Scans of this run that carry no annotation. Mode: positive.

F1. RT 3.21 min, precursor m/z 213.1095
strong (above 40% of base peak): 213.1072
medium (10-40%): 192.0913 202.1323
weak (below 10%): 97.0307 100.9894 109.0646 117.0690 133.0810 149.0569 150.0605 153.0760 155.1142 169.0163 176.0072 180.0424 180.0748 184.0760 188.9606 189.0558 192.0717 195.1292 196.9980

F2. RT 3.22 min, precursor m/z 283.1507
strong (above 40% of base peak): 283.1517
medium (10-40%): 97.0970 107.0798 133.0640 153.1604 159.0824 191.1156 202.1103 267.1614 281.1488
weak (below 10%): 95.0490 108.0494 121.0443 166.0194 169.0967 179.1069 211.0607 227.1231 235.0244 239.0766 267.0891 274.0539

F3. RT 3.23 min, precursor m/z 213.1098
strong (above 40% of base peak): 213.1089
medium (10-40%): 143.9957 155.9748 201.0928 205.0993
weak (below 10%): 95.0496 97.0614 105.0241 107.0486 145.0392 165.0841 167.9478 183.9113 192.0911 211.1013

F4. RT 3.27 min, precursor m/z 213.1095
strong (above 40% of base peak): 149.0592 150.0621
medium (10-40%): 105.0316 106.0337 151.0569 213.1063
weak (below 10%): 121.0326 123.0817 135.0137 144.0887 152.9979 168.0427

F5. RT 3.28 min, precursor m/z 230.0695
strong (above 40% of base peak): 105.0322 230.0696
medium (10-40%): 149.0588 150.0622 160.9879 178.9986 197.0128 207.0554 215.0212
weak (below 10%): 106.0333 131.0471 163.0262 181.0411 212.0958 213.1074 216.0226 225.0650

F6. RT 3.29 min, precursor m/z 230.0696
strong (above 40% of base peak): 105.0321 230.0695
medium (10-40%): 149.0598 150.0613 163.0283 197.0126 215.0213
weak (below 10%): 106.0365 145.0177 160.9925 179.0005 181.0385 198.0096 207.0561 212.1023 216.0255

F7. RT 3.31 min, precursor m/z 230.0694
strong (above 40% of base peak): 105.0322 230.0698
medium (10-40%): 106.0345 149.0577 150.0623 163.0271 179.0013 197.0085 207.0540 215.0221 225.0646
weak (below 10%): 145.0120 160.9887 181.0389 198.0165

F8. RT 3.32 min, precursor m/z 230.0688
strong (above 40% of base peak): 105.0316 150.0624 230.0703
medium (10-40%): 106.0332 149.0633 152.0694 153.0500 160.9820 163.0251 173.0410 179.0031 192.0433 197.0138 207.0525 212.0951 215.0211 225.0629
weak (below 10%): 100.0832 151.0657 179.9715 211.0963 211.1325

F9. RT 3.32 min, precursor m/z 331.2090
strong (above 40% of base peak): 331.2083
medium (10-40%): 329.1946
weak (below 10%): 125.0939 149.0583 149.0961 151.0739 153.0042 182.1189 207.8929 212.0824 218.1629 235.0767 247.0974 262.1926 272.1291 273.1673 296.2033 302.9994 308.8926 313.0778 326.9060 329.1276

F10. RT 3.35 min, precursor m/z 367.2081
strong (above 40% of base peak): 367.2093
medium (10-40%): 251.1230 252.1317 365.1418 365.1959
weak (below 10%): 95.0836 157.0915 192.9109 203.0578 211.1380 231.1336 244.0868 245.0717 266.0793 291.1602 295.1086 299.0742 303.2124 329.0369 332.0520 349.2011 365.2459

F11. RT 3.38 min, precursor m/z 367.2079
strong (above 40% of base peak): 367.2102
medium (10-40%): 365.1358 365.1913
weak (below 10%): 143.1048 161.0543 163.0764 185.0934 195.1006 209.0396 218.9114 226.0408 242.0852 251.1247 277.0677 277.1924 280.0821 289.0960 291.1633 313.1448 331.1119 352.0604 365.2326

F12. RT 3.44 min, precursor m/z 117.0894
strong (above 40% of base peak): 117.0895
medium (10-40%): 84.0470 87.0425 89.0571 99.0714 115.0546

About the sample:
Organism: Homo sapiens
Mass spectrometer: maXis
Study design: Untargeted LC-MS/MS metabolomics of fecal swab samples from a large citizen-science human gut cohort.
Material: feces
Extract: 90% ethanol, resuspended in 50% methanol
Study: AmericanGut3K dataset
